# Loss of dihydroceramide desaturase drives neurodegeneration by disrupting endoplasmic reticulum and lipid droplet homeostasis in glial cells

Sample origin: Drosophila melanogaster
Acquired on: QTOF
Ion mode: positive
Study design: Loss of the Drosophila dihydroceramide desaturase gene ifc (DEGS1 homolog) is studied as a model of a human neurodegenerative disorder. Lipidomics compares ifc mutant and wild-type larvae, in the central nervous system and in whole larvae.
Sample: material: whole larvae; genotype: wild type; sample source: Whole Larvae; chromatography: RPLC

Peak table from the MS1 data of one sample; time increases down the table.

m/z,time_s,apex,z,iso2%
1299.682,66,3.0e3,-,-
1110.880,66,9.9e3,-,-
1530.323,66,8.9e3,2,-
1183.330,66,8.6e3,-,-
1233.976,66,8.4e3,-,-
1007.255,66,6.7e3,-,-
1018.784,66,6.3e3,-,-
1052.659,66,5.8e3,-,-
1175.172,66,5.8e3,-,-
1114.584,66,5.2e3,-,-
931.794,66,4.9e3,3,-
1114.442,66,4.9e3,-,-
1388.095,66,4.9e3,2,-
1161.807,66,4.7e3,-,-
1247.081,66,4.6e3,-,-
1384.472,66,4.3e3,-,-
1119.960,66,4.3e3,-,-
1176.504,66,4.3e3,-,-
1053.104,66,4.1e3,-,-
1299.848,66,4.0e3,-,-
1324.447,66,3.7e3,-,-
1236.640,66,3.6e3,-,-
1163.059,66,3.4e3,-,-
1053.216,66,3.1e3,-,-
1114.016,66,3.1e3,-,-
975.140,66,2.8e3,-,-
1328.669,67,8.8e3,-,-
1530.991,67,7.9e3,-,-
1182.474,67,7.5e3,1,-
1183.988,67,7.3e3,2,-
1331.351,67,7.2e3,1,-
1052.769,67,7.0e3,-,-
1383.719,67,6.3e3,1,-
1184.744,67,6.2e3,1,-
1010.073,67,5.9e3,-,-
1353.270,67,5.4e3,-,-
1114.298,67,5.2e3,-,-
1185.619,67,5.1e3,-,-
1530.169,67,5.1e3,3,-
1052.990,67,5.0e3,-,-
1183.867,67,4.7e3,-,-
1328.923,67,4.6e3,-,-
1108.277,67,4.6e3,-,-
1007.436,67,4.4e3,-,-
1387.216,67,4.0e3,1,-
1245.194,67,3.5e3,-,-
1325.941,67,3.5e3,-,-
1467.206,67,3.5e3,-,-
1184.113,67,1.0e4,2,-
1328.842,67,6.6e3,-,-
1331.201,67,6.2e3,1,-
1185.193,67,6.1e3,-,-
1185.335,67,5.9e3,1,-
1185.905,67,5.4e3,-,-
961.506,67,5.3e3,-,-
1353.131,67,5.1e3,-,-
1379.218,67,5.0e3,3,-
1185.479,67,4.9e3,-,-
1184.886,67,4.6e3,-,-
1382.055,67,4.4e3,3,-
1258.184,67,4.0e3,-,-
1052.546,67,3.8e3,3,-
1352.986,67,3.8e3,-,-
1353.699,67,3.7e3,-,-
1208.963,67,3.3e3,-,-
1208.794,67,3.1e3,-,-
1385.394,67,3.1e3,2,-
1379.384,68,9.9e3,3,-
1382.221,68,9.3e3,3,-
1329.189,68,7.0e3,-,-
1257.892,68,5.9e3,-,-
1100.542,68,5.5e3,-,-
1185.048,68,5.5e3,1,-
1181.064,68,5.0e3,-,-
1329.515,68,4.9e3,-,-
1329.348,68,4.9e3,-,-
1353.556,68,4.8e3,-,-
1100.658,68,4.7e3,-,-
1100.285,68,4.3e3,2,-
1106.835,68,4.2e3,-,-
1183.604,68,3.8e3,-,-
1101.022,68,3.7e3,-,-
1106.949,68,3.6e3,-,-
1467.040,68,3.5e3,-,-
1136.736,68,3.5e3,-,-
1332.032,68,3.4e3,-,-
1176.317,68,3.3e3,-,-
1106.530,68,3.2e3,-,-
1385.226,68,2.9e3,2,-
1099.004,68,9.0e3,-,-
1096.145,68,6.9e3,-,-
1096.001,68,6.4e3,-,-
1329.035,68,6.2e3,-,-
1281.003,68,5.9e3,3,-
1326.025,68,5.7e3,-,-
1100.416,68,5.4e3,1,-
961.254,68,5.4e3,-,-
1353.414,68,5.3e3,-,-
1241.804,68,5.1e3,-,-
1035.164,68,5.1e3,-,-
1182.327,68,4.4e3,-,-
959.125,68,4.4e3,-,-
1035.006,68,4.1e3,2,-
1106.726,68,3.7e3,-,-
1325.525,68,3.5e3,3,-
959.002,68,3.4e3,-,-
1189.053,68,3.3e3,-,-
1107.285,68,3.3e3,-,-
1385.562,68,3.1e3,-,-
1329.864,68,3.0e3,-,-
1280.834,68,2.9e3,3,-
1187.452,68,2.8e3,-,-
158.961,69,9.9e3,-,-
1098.861,69,9.1e3,-,-
1175.567,69,8.4e3,2,-
1098.147,69,8.2e3,1,38
1175.817,69,7.0e3,-,-
1325.685,69,6.0e3,-,-
1329.684,69,5.5e3,-,-
1278.491,69,5.1e3,-,-
961.128,69,5.0e3,2,-
1186.190,69,4.2e3,-,-
1096.429,69,4.1e3,-,-
1180.813,69,4.1e3,2,-
1035.329,69,3.6e3,-,-
1285.333,69,3.3e3,2,-
959.251,69,3.2e3,-,-
1215.578,69,1.0e4,-,-
1214.378,69,5.6e3,-,-
1095.857,69,5.5e3,-,-
1218.970,69,5.4e3,1,-
1278.847,69,5.2e3,-,-
1098.002,69,5.0e3,-,-
1223.569,69,4.8e3,-,-
1278.334,69,4.1e3,3,-
1095.717,69,4.0e3,-,-
1186.811,69,3.8e3,-,-
1101.573,69,3.5e3,-,-
1581.706,69,3.5e3,-,-
1282.851,69,3.4e3,-,-
1279.145,69,3.4e3,-,-
1278.255,69,3.4e3,-,-
1187.102,69,3.4e3,2,-
1213.783,69,3.3e3,-,-
1108.403,69,3.2e3,-,-
1274.345,69,3.2e3,-,-
1187.295,69,3.1e3,2,-
1012.649,69,3.0e3,-,-
1285.166,69,3.0e3,2,-
1588.964,69,2.9e3,2,-
1219.371,70,9.4e3,-,-
1516.723,70,8.5e3,2,-
1265.164,70,8.2e3,-,-
1008.816,70,7.7e3,3,-
1257.750,70,7.3e3,-,-
1209.975,70,7.0e3,-,-
1219.772,70,6.7e3,-,-
1099.286,70,6.6e3,-,-
1268.366,70,6.4e3,-,-
1261.166,70,5.9e3,-,-
961.383,70,5.3e3,-,-
1096.288,70,5.1e3,-,-
403.233,70,4.6e3,-,-
1268.764,70,4.6e3,-,-
1223.767,70,4.5e3,-,-
1241.596,70,4.2e3,-,-
1274.545,70,4.1e3,-,-
1260.937,70,4.1e3,1,-
1223.968,70,4.1e3,-,-
1586.199,70,4.1e3,-,-
1100.900,70,4.0e3,-,-
1580.196,70,3.9e3,2,-
1101.154,70,3.6e3,-,-
1224.168,70,3.4e3,-,-
961.754,70,3.3e3,-,-
1222.571,70,3.0e3,-,-
1279.335,70,2.9e3,-,-
1591.433,70,2.8e3,-,-
1527.470,70,2.7e3,2,-
1264.961,70,1.0e4,1,-
1264.572,70,9.4e3,-,-
1219.169,70,7.8e3,-,-
1521.230,70,7.0e3,2,-
1241.991,70,5.6e3,-,-
1065.551,70,5.5e3,2,-
1265.559,70,5.5e3,-,-
1267.965,70,5.4e3,1,66
1214.183,70,4.1e3,-,-
1008.649,70,4.0e3,3,-
1065.383,70,4.0e3,3,-
1101.288,70,3.8e3,-,-
1213.983,70,3.6e3,-,-
1576.440,70,3.3e3,-,-
1099.572,70,3.3e3,-,-
1012.484,70,3.3e3,3,-
1586.695,70,3.1e3,1,-
1328.922,70,2.9e3,-,-
1285.999,70,2.9e3,-,-
1274.943,70,2.9e3,-,-
1274.147,70,2.8e3,-,-
